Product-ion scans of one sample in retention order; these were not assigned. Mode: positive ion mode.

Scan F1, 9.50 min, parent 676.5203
peaks = [(139.0394, 41), (207.0984, 213), (211.0577, 40), (223.1333, 41), (263.1248, 186), (333.1986, 42), (334.2037, 70), (335.1490, 47), (339.2915, 54), (340.2842, 43), (356.3908, 66), (361.2739, 40), (433.2994, 58), (544.3640, 42), (545.3818, 1000), (546.3832, 397), (547.3917, 150), (657.5250, 64), (658.4999, 42), (673.4967, 70)]

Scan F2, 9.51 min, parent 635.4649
peaks = [(95.0923, 31), (117.0767, 30), (129.0767, 43), (173.1323, 34), (267.1786, 35), (276.1945, 30), (277.2170, 62), (279.2322, 32), (284.2450, 31), (301.2145, 128), (310.3077, 50), (326.3748, 81), (335.2560, 142), (336.2567, 78), (337.2651, 48), (356.3880, 57), (357.2345, 162), (357.3881, 34), (507.3510, 44), (632.7067, 58), (633.5035, 131), (635.4633, 1000)]

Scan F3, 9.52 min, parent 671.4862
peaks = [(153.0577, 97), (161.1354, 56), (165.0953, 117), (209.1155, 63), (211.0586, 77), (263.1308, 53), (333.2041, 1000), (334.1992, 87), (339.2884, 236), (340.2927, 53), (341.3049, 86), (389.2349, 171), (390.2271, 73), (420.2811, 59), (433.2869, 168), (434.3037, 72), (545.3821, 164), (585.4169, 68), (587.4216, 136), (653.4818, 60), (657.4998, 72), (671.4832, 541)]

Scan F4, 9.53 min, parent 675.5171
peaks = [(139.0398, 119), (153.0554, 125), (165.0940, 155), (198.0517, 240), (211.0596, 163), (223.1312, 203), (247.1300, 215), (303.1573, 184), (333.2038, 116), (335.2196, 249), (341.3051, 107), (373.2363, 104), (391.2478, 165), (435.3050, 280), (535.3942, 107), (545.3848, 402), (546.4164, 296), (587.4311, 1000), (588.4333, 367), (657.5147, 150), (658.5189, 125), (675.5159, 259)]

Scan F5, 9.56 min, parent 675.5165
peaks = [(95.0897, 142), (198.0506, 404), (209.1190, 359), (211.0578, 261), (247.1328, 261), (263.1641, 240), (303.1538, 185), (335.1805, 150), (341.3118, 160), (356.3876, 189), (363.2883, 152), (379.2929, 150), (435.3117, 841), (449.3235, 255), (491.3683, 262), (545.3782, 629), (546.4218, 619), (547.4158, 218), (587.4255, 1000), (588.4344, 384), (657.5040, 230), (675.5137, 234)]

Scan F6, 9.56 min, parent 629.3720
peaks = [(123.1212, 14), (147.1201, 21), (151.1520, 12), (181.0903, 14), (200.1475, 12), (225.0376, 14), (235.1413, 12), (239.2355, 17), (245.2265, 13), (283.2666, 14), (313.2750, 23), (319.2360, 18), (321.2495, 36), (337.2741, 61), (339.2829, 13), (371.8710, 16), (377.2708, 16), (441.2236, 12), (590.6738, 13), (627.4764, 16), (627.5204, 25), (629.3736, 1000)]

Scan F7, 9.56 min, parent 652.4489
peaks = [(223.1327, 55), (383.1358, 114), (439.2029, 419), (440.2119, 47), (495.1891, 44), (495.2665, 1000), (496.2673, 223), (497.2742, 83), (519.3617, 98), (520.3699, 48), (551.3260, 429), (552.3341, 169), (553.3306, 59), (607.3902, 184), (608.3958, 90), (649.7558, 59), (650.7291, 49)]

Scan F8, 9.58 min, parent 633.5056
peaks = [(121.1065, 43), (239.2404, 57), (293.2089, 38), (312.3298, 60), (313.2763, 140), (314.2767, 38), (319.2241, 293), (320.2189, 40), (321.2359, 181), (323.2560, 59), (326.3863, 59), (341.2965, 65), (357.3394, 37), (375.2459, 103), (376.2527, 54), (377.2635, 307), (378.2759, 51), (630.3596, 51), (631.3224, 39), (631.3751, 85), (631.4886, 787), (633.5015, 1000)]

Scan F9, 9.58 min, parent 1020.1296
peaks = [(293.2175, 91), (355.1993, 233), (381.2447, 73), (440.2522, 301), (454.2611, 93), (506.3951, 102), (653.3730, 155), (655.3817, 71), (667.3804, 328), (668.3842, 95), (687.4797, 88), (738.4117, 220), (809.4675, 93), (823.4818, 205), (824.4694, 134), (886.6475, 91), (896.6385, 166), (897.6227, 116), (908.6162, 313), (909.6094, 165), (1017.7041, 77), (1020.1320, 1000)]

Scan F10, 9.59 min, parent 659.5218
peaks = [(109.1101, 31), (161.1381, 36), (163.1181, 34), (201.1225, 35), (319.2281, 117), (320.2280, 32), (321.2393, 238), (322.2420, 50), (323.2036, 34), (337.2630, 36), (339.2913, 78), (340.3573, 74), (377.2390, 62), (377.2632, 71), (421.3096, 30), (449.3200, 30), (489.3652, 36), (656.4271, 44), (656.6105, 31), (657.5078, 356), (657.5953, 34), (659.5216, 1000)]

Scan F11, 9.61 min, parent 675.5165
peaks = [(207.0985, 87), (263.1224, 126), (341.3069, 49), (545.3708, 49), (547.3955, 1000), (548.4031, 314), (672.5331, 86), (673.4957, 48), (675.5137, 46)]

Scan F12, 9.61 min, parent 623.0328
peaks = [(125.9950, 91), (274.9245, 58), (287.9465, 107), (291.9424, 60), (300.3218, 102), (331.9533, 118), (351.9571, 90), (352.9446, 63), (373.9586, 58), (391.9675, 59), (393.9687, 223), (413.9791, 186), (415.9743, 108), (455.9859, 226), (457.9810, 78), (475.9931, 250), (477.9879, 310), (540.0057, 1000), (541.0083, 122), (558.0165, 400), (620.7056, 473), (623.0320, 920)]

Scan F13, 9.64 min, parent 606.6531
peaks = [(114.1325, 15), (151.1163, 15), (153.1307, 23), (267.2670, 81), (268.2693, 18), (270.2937, 17), (284.2922, 105), (285.3407, 17), (296.3346, 70), (299.3199, 27), (313.2669, 25), (323.3285, 66), (328.3612, 31), (338.3759, 20), (340.3853, 22), (352.3895, 74), (354.3807, 16), (356.3833, 19), (562.6190, 24), (590.6443, 37), (604.6383, 50), (606.6548, 1000)]

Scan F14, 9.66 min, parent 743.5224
peaks = [(184.0746, 86), (247.1304, 76), (317.2081, 57), (335.2190, 170), (431.2892, 1000), (432.2915, 233), (433.3053, 87), (434.3001, 54), (447.2863, 59), (449.2949, 83), (490.3041, 128), (491.3054, 107), (503.3157, 148), (504.3191, 53), (605.5529, 58), (613.4227, 107), (614.4243, 189), (615.4297, 104), (655.4352, 225), (656.4417, 104), (726.5316, 53), (743.5140, 149)]

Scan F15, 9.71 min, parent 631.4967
peaks = [(306.1327, 43), (319.2143, 50), (362.1768, 58), (418.2527, 308), (419.2558, 90), (474.3145, 1000), (475.3170, 253), (476.3115, 58), (477.2980, 43), (530.3759, 484), (531.3840, 179), (532.3886, 52), (586.4406, 304), (587.4410, 189), (629.5635, 80)]

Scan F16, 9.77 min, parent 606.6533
peaks = [(195.1033, 18), (237.1083, 17), (267.2681, 38), (284.2914, 103), (284.3205, 36), (296.3297, 82), (323.3254, 102), (324.2839, 24), (324.3337, 35), (328.3524, 38), (341.3974, 28), (352.3521, 30), (352.3942, 122), (353.3963, 29), (354.3719, 43), (370.4094, 18), (590.6097, 27), (590.6580, 43), (603.4918, 23), (604.6171, 23), (604.6623, 44), (606.6539, 1000)]

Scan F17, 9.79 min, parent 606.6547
peaks = [(125.1359, 25), (209.1208, 85), (237.1132, 117), (265.1758, 30), (267.2663, 42), (282.3142, 23), (284.2960, 140), (294.3055, 35), (296.3297, 98), (300.3224, 24), (323.3292, 47), (324.3340, 28), (325.2030, 25), (338.3719, 32), (340.3926, 33), (352.3911, 53), (353.3989, 22), (545.4531, 48), (590.6651, 24), (604.4053, 24), (604.6624, 41), (606.6552, 1000)]

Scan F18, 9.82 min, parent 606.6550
peaks = [(237.1088, 16), (267.2708, 53), (268.2787, 22), (270.3166, 16), (282.3146, 19), (284.2928, 79), (284.3277, 24), (285.3031, 19), (294.2622, 17), (296.3348, 62), (297.3352, 24), (298.3130, 17), (300.3234, 19), (323.3323, 62), (328.3590, 25), (352.3630, 26), (352.3927, 45), (370.3862, 20), (563.4715, 17), (590.6573, 27), (604.6329, 33), (606.6542, 1000)]

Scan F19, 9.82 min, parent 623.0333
peaks = [(204.9742, 65), (245.9434, 76), (289.9443, 64), (300.3264, 160), (331.9529, 169), (333.9522, 73), (351.9639, 95), (353.9527, 74), (373.9618, 66), (393.9704, 181), (413.9771, 148), (415.9768, 182), (455.9890, 213), (475.9904, 280), (477.9861, 460), (478.9911, 78), (540.0053, 855), (541.0059, 169), (558.0153, 354), (619.6885, 76), (620.7061, 934), (623.0349, 1000)]

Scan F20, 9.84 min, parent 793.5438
peaks = [(313.2777, 9), (335.2562, 10), (339.2878, 11), (423.2802, 12), (449.2816, 10), (467.2937, 9), (483.2909, 12), (493.3085, 23), (509.3164, 10), (511.2264, 9), (511.2868, 148), (512.2841, 28), (513.2993, 11), (537.3031, 157), (538.3079, 47), (539.3012, 12), (617.5124, 41), (618.5129, 37), (659.4523, 10), (659.5393, 18), (776.6215, 9), (793.5447, 1000)]

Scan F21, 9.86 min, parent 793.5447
peaks = [(236.1425, 48), (249.1772, 28), (313.2780, 32), (339.2784, 23), (361.2686, 29), (480.3822, 26), (483.2952, 24), (489.2937, 22), (509.3092, 24), (511.2898, 156), (512.2874, 89), (513.2926, 28), (537.2991, 271), (538.2996, 94), (539.3107, 44), (617.5317, 34), (618.5123, 36), (619.4651, 22), (660.5258, 23), (776.5836, 27), (790.5727, 29), (793.5433, 1000)]

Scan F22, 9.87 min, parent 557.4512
peaks = [(109.1100, 19), (166.1681, 16), (219.1767, 21), (224.0680, 20), (248.2081, 17), (254.2809, 14), (271.2748, 18), (274.2970, 17), (298.3493, 14), (301.2170, 19), (323.1445, 16), (373.1619, 14), (554.5972, 32), (557.4517, 1000)]

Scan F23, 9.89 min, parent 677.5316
peaks = [(207.0994, 85), (263.1235, 112), (333.2024, 44), (334.2058, 43), (435.3087, 43), (547.3959, 1000), (548.3965, 306), (549.4003, 56), (659.5212, 45), (677.5329, 65)]

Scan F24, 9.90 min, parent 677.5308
peaks = [(207.1014, 88), (211.0574, 61), (263.1203, 80), (264.1249, 50), (333.2056, 56), (356.3890, 93), (517.3486, 42), (547.3958, 1000), (548.3956, 395), (549.3972, 45), (659.5198, 51), (674.4918, 40), (675.5123, 100), (677.5271, 106)]

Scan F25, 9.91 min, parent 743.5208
peaks = [(184.0743, 86), (247.1299, 201), (252.1851, 93), (317.2102, 103), (333.2025, 94), (335.2225, 330), (377.3164, 218), (378.3272, 93), (431.2900, 526), (432.2982, 209), (433.3055, 1000), (434.3139, 195), (490.3082, 158), (492.3143, 111), (503.3116, 100), (505.3304, 117), (655.4338, 547), (656.4365, 227), (657.4447, 219), (701.4337, 254), (702.4260, 103), (743.5174, 141)]

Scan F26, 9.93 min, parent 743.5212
peaks = [(247.1331, 291), (251.1788, 219), (317.2067, 224), (333.2115, 137), (335.2148, 583), (336.2194, 154), (377.3172, 292), (431.2894, 1000), (432.2956, 455), (433.3046, 810), (490.3057, 457), (491.3089, 145), (503.3108, 387), (505.3274, 139), (603.4020, 155), (614.4268, 299), (616.4339, 141), (655.4333, 910), (656.4393, 359), (657.4426, 153), (725.5317, 140), (743.5150, 442)]

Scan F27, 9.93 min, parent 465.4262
peaks = [(95.0913, 13), (117.0994, 10), (123.1182, 12), (140.1468, 10), (155.0760, 10), (198.2138, 9), (212.2365, 18), (282.3152, 13), (284.3297, 14), (324.3565, 15), (338.3778, 48), (339.3842, 16), (340.3863, 12), (356.3773, 14), (387.1837, 9), (394.3953, 11), (406.4025, 11), (450.4957, 14), (461.8793, 9), (463.3078, 13), (465.4245, 1000)]

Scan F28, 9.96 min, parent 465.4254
peaks = [(120.0816, 7), (169.1570, 6), (183.1764, 6), (186.2225, 5), (212.2426, 7), (242.2838, 12), (254.2870, 12), (267.0006, 6), (267.2654, 10), (268.2761, 5), (282.3097, 11), (297.2424, 15), (298.2447, 6), (322.3448, 8), (327.3403, 6), (335.1846, 5), (338.3806, 29), (356.3810, 19), (450.5182, 5), (462.3394, 9), (463.2917, 6), (465.4258, 1000)]

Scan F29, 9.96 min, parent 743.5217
peaks = [(157.1053, 69), (159.1165, 93), (333.2036, 150), (335.2219, 83), (337.2328, 89), (376.3045, 101), (377.3163, 271), (431.2919, 1000), (432.2854, 135), (433.3017, 286), (449.2961, 73), (490.2984, 281), (503.3149, 361), (504.3092, 103), (599.5002, 95), (614.4267, 528), (615.4025, 445), (616.4117, 139), (617.4101, 150), (618.4099, 78), (655.4340, 89), (743.5303, 139)]

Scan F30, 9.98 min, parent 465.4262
peaks = [(181.1847, 9), (191.1683, 7), (201.0163, 6), (214.2492, 7), (242.2861, 8), (282.3201, 13), (297.1946, 7), (297.2320, 14), (298.2346, 7), (338.3748, 31), (340.3912, 24), (356.3913, 29), (359.2099, 7), (380.2033, 6), (382.4086, 7), (420.4328, 6), (465.4264, 1000)]

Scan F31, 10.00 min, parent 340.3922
peaks = [(153.0826, 28), (172.0755, 39), (184.1100, 28), (279.1901, 28), (338.3544, 40), (340.3904, 1000)]

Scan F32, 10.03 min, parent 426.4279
peaks = [(95.0915, 101), (116.1118, 107), (128.1111, 54), (182.1900, 55), (256.2964, 83), (267.2652, 292), (272.2902, 63), (282.3138, 72), (296.2904, 80), (300.3182, 80), (336.3621, 100), (338.3718, 358), (339.3748, 114), (354.3695, 291), (355.3754, 85), (356.3904, 79), (372.3769, 105), (380.4240, 121), (382.3990, 159), (408.4539, 169), (424.4088, 149), (424.4844, 1000)]

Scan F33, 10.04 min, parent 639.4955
peaks = [(109.1025, 25), (113.0767, 29), (125.0233, 24), (179.0726, 24), (239.2395, 37), (257.1873, 22), (303.2371, 59), (310.3008, 28), (337.2701, 118), (337.4128, 38), (338.2737, 58), (356.3929, 38), (357.3936, 26), (359.2506, 132), (360.2536, 50), (591.6376, 22), (619.6709, 24), (620.6371, 31), (621.6631, 41), (636.7067, 154), (637.7054, 49), (639.4960, 1000)]

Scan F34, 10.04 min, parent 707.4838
peaks = [(115.0887, 41), (300.3308, 50), (303.2297, 58), (338.2728, 46), (359.2524, 52), (493.2469, 78), (494.2529, 74), (549.3162, 63), (551.3248, 83), (605.3732, 102), (607.3832, 127), (639.4958, 1000), (640.5016, 401), (641.5049, 164), (661.4454, 76), (669.4394, 55)]

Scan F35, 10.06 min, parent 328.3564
peaks = [(132.1427, 58), (174.1870, 47), (254.2834, 46), (282.3143, 1000), (283.3175, 200), (328.3595, 119)]

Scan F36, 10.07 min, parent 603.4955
peaks = [(149.1354, 8), (251.2021, 8), (255.1270, 8), (266.2516, 11), (267.2663, 22), (275.1942, 8), (284.2966, 41), (290.2858, 8), (296.3302, 11), (310.3257, 10), (323.3306, 19), (324.3321, 8), (350.1948, 9), (435.3113, 10), (570.8545, 10), (601.4897, 28), (603.4962, 1000)]

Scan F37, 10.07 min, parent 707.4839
peaks = [(300.3220, 86), (337.2794, 107), (359.2588, 117), (439.1983, 40), (493.2486, 60), (495.2665, 101), (496.2628, 80), (551.3284, 144), (576.4098, 43), (607.3850, 173), (639.4188, 41), (639.4905, 1000), (640.4972, 464), (641.4969, 134), (661.4269, 42), (663.4511, 43)]

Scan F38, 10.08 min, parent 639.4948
peaks = [(109.1104, 41), (111.1158, 39), (123.0477, 33), (206.1853, 37), (255.2281, 30), (283.2654, 28), (301.2130, 35), (302.2297, 28), (303.2288, 76), (337.2736, 139), (338.2745, 37), (341.2598, 29), (352.3860, 33), (356.4018, 38), (359.2396, 41), (360.2580, 56), (366.3693, 31), (604.5036, 28), (635.7188, 29), (636.7187, 73), (637.7070, 49), (639.5001, 1000)]

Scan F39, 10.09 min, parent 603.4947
peaks = [(191.1770, 15), (213.1368, 16), (230.1448, 13), (267.2636, 22), (277.2130, 14), (284.2391, 14), (284.2904, 42), (323.3230, 13), (354.3706, 14), (435.2924, 14), (435.3264, 12), (473.3900, 12), (601.3796, 15), (601.4191, 14), (601.4872, 114), (601.5740, 14), (603.4943, 1000)]

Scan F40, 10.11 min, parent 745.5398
peaks = [(247.1323, 95), (317.2071, 65), (335.2198, 135), (433.3070, 1000), (434.3106, 318), (435.3152, 42), (492.3184, 54), (505.3252, 57), (657.4503, 446), (658.4576, 195), (727.5300, 49), (728.5376, 57), (745.5508, 73)]

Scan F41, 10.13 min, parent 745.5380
peaks = [(247.1308, 62), (335.2184, 131), (433.3066, 1000), (434.3094, 308), (435.3133, 53), (492.3177, 75), (505.3286, 71), (657.4490, 348), (658.4498, 153), (727.5304, 50), (745.5394, 64)]

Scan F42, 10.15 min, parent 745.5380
peaks = [(247.1310, 55), (335.2183, 157), (433.3059, 1000), (434.3092, 312), (435.3121, 48), (492.3180, 171), (493.3238, 70), (505.3255, 143), (506.3299, 51), (616.4478, 156), (617.4478, 74), (657.4478, 205), (658.4525, 107), (727.5287, 56), (745.5388, 89)]

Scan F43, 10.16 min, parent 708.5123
peaks = [(439.2036, 161), (495.2653, 830), (496.2678, 261), (497.2683, 58), (551.3279, 1000), (552.3314, 368), (553.3333, 85), (607.3904, 903), (608.3939, 326), (609.3983, 84), (639.4949, 47), (663.4532, 517), (664.4570, 238), (665.4593, 55)]

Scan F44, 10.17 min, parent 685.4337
peaks = [(685.4341, 1000)]

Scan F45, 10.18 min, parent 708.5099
peaks = [(439.2001, 167), (440.2054, 45), (495.2636, 987), (496.2665, 305), (497.2693, 60), (551.3262, 1000), (552.3303, 361), (553.3322, 84), (607.3897, 761), (608.3929, 312), (609.3970, 73), (663.4536, 445), (664.4553, 200), (665.4598, 41)]

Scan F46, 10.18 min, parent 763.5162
peaks = [(101.0757, 720), (102.1334, 1000), (103.1370, 148), (184.0672, 86)]

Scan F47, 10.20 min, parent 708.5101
peaks = [(439.2021, 230), (440.2051, 86), (495.2645, 871), (496.2664, 295), (497.2746, 58), (551.3262, 1000), (552.3338, 397), (553.3275, 72), (607.3907, 807), (608.3923, 321), (609.3904, 43), (663.4526, 329), (664.4543, 205), (665.4591, 43)]

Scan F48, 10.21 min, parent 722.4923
peaks = [(439.2013, 85), (440.2017, 45), (495.2640, 513), (496.2659, 145), (551.3256, 465), (552.3297, 157), (607.3906, 303), (608.3979, 124), (609.3969, 42), (663.4577, 138), (664.4571, 55), (685.4345, 1000), (686.4355, 73)]

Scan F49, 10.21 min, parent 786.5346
peaks = [(123.0952, 128), (124.0904, 1000), (125.0868, 103), (184.0740, 133), (439.2025, 55), (495.2641, 250), (496.2614, 59), (496.2832, 62), (497.2650, 44), (551.3229, 272), (552.3278, 100), (607.3931, 242), (608.3919, 154), (609.3998, 45), (663.4575, 151), (664.4514, 92)]

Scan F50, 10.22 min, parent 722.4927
peaks = [(439.2023, 65), (495.2643, 381), (496.2681, 106), (551.3284, 355), (552.3310, 147), (607.3920, 292), (608.3933, 110), (663.4554, 126), (664.4583, 65), (685.4357, 1000), (686.4372, 79)]

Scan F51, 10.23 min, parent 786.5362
peaks = [(122.1009, 53), (123.0933, 84), (124.0906, 1000), (125.0880, 103), (184.0754, 140), (495.2649, 152), (496.2735, 47), (551.3323, 172), (552.3278, 104), (607.3942, 145), (608.3892, 106), (663.4546, 82)]

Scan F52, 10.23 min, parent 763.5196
peaks = [(98.0785, 80), (101.0764, 1000), (102.0793, 112), (102.1328, 883), (103.1353, 52), (164.0129, 47), (184.0745, 103), (607.3898, 41)]

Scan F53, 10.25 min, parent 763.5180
peaks = [(97.0791, 54), (98.0748, 52), (101.0757, 1000), (102.0795, 104), (102.1331, 404), (184.0764, 68)]

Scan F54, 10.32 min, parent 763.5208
peaks = [(98.0764, 147), (100.0803, 54), (100.1207, 50), (101.0772, 1000), (102.1326, 489), (103.1346, 58), (120.9724, 101), (149.1363, 62), (164.0135, 51), (184.0738, 343), (187.0870, 41), (195.0957, 53), (236.1526, 76), (251.1256, 41), (327.2653, 49), (341.3532, 41), (434.3027, 41), (438.4822, 46), (549.3627, 42), (622.4838, 43), (717.9485, 55), (719.4563, 57)]

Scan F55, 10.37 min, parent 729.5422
peaks = [(433.3059, 412), (434.3116, 77), (685.4349, 1000), (686.4406, 653), (687.4437, 139), (729.5429, 148)]

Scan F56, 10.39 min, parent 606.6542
peaks = [(97.1060, 30), (267.2715, 52), (284.2923, 36), (284.3405, 18), (296.3310, 58), (300.3235, 18), (323.3291, 99), (324.3266, 25), (326.3888, 16), (328.3629, 52), (338.3730, 23), (340.3895, 28), (352.3274, 15), (352.3561, 25), (352.3899, 75), (356.3808, 21), (548.6005, 17), (590.6604, 33), (591.6593, 22), (603.6607, 18), (604.6691, 53), (606.6520, 1000)]

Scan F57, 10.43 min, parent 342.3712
peaks = [(142.1632, 42), (212.2400, 54), (240.2716, 73), (254.2852, 1000), (255.2844, 228), (256.2994, 78), (272.2940, 500), (273.2961, 111), (282.3145, 151), (283.3162, 58), (310.3405, 50), (311.3582, 54), (340.3954, 444), (342.3683, 84)]

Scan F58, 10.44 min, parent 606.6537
peaks = [(223.1321, 13), (256.2643, 23), (267.2669, 52), (268.2690, 15), (282.3215, 29), (284.2969, 23), (284.3255, 15), (296.2903, 13), (296.3289, 68), (297.3287, 17), (323.3340, 33), (324.3348, 12), (328.3576, 22), (338.3459, 15), (338.3788, 13), (352.3881, 59), (370.3766, 14), (590.6113, 13), (590.6551, 25), (603.5078, 13), (604.6647, 42), (606.6566, 1000)]

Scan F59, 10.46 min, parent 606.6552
peaks = [(267.2646, 25), (268.2675, 23), (270.3122, 18), (282.3209, 31), (284.2945, 21), (284.3305, 19), (296.3291, 50), (300.3265, 23), (323.3313, 60), (324.3277, 35), (324.3537, 19), (326.3792, 23), (338.3857, 20), (340.4017, 27), (341.3940, 18), (352.3913, 81), (356.3898, 20), (370.3645, 27), (588.6385, 23), (604.6468, 40), (604.6863, 30), (606.6551, 1000)]

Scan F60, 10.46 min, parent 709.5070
peaks = [(183.1197, 48), (439.2037, 191), (440.2007, 51), (495.2653, 883), (496.2739, 223), (551.2768, 73), (551.3255, 831), (552.3332, 430), (553.3400, 85), (607.3873, 1000), (608.3949, 416), (609.3975, 79), (641.5081, 570), (642.5193, 247), (643.5150, 69), (663.4519, 360), (664.4567, 317), (707.4757, 50), (709.5162, 62)]

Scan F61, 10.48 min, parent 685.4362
peaks = [(137.0767, 25), (313.2734, 26), (361.2741, 26), (368.2930, 26), (615.4929, 618), (616.4980, 327), (617.5063, 58), (685.4362, 1000)]

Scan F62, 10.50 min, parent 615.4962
peaks = [(123.1184, 63), (163.1477, 45), (165.0591, 37), (280.2401, 46), (310.3303, 64), (313.2710, 128), (330.3181, 37), (336.2073, 41), (337.2737, 132), (338.2854, 58), (359.2626, 67), (428.0031, 41), (559.3254, 44), (607.7809, 42), (613.2979, 41), (615.4907, 1000)]

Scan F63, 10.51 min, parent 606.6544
peaks = [(170.1879, 27), (239.2413, 16), (267.2619, 46), (284.2929, 51), (296.3272, 24), (297.3383, 38), (298.3192, 16), (300.3209, 23), (323.3245, 48), (324.3323, 17), (327.3815, 22), (328.3709, 25), (338.3762, 19), (352.3530, 19), (352.3953, 45), (370.3600, 16), (370.4064, 19), (574.6130, 16), (590.6552, 34), (604.4699, 18), (604.6288, 17), (606.6536, 1000)]

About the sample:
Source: Trachymyrmex septentrionalis fungus garden with Trichoderma
Instrument: impact
Preparation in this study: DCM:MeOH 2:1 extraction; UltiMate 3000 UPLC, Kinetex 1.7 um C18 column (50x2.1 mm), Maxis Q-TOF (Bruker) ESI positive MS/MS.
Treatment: Trichoderma sp. JKS1884
Extract: dichloromethane-methanol 2:1
Material: fungus garden
Study: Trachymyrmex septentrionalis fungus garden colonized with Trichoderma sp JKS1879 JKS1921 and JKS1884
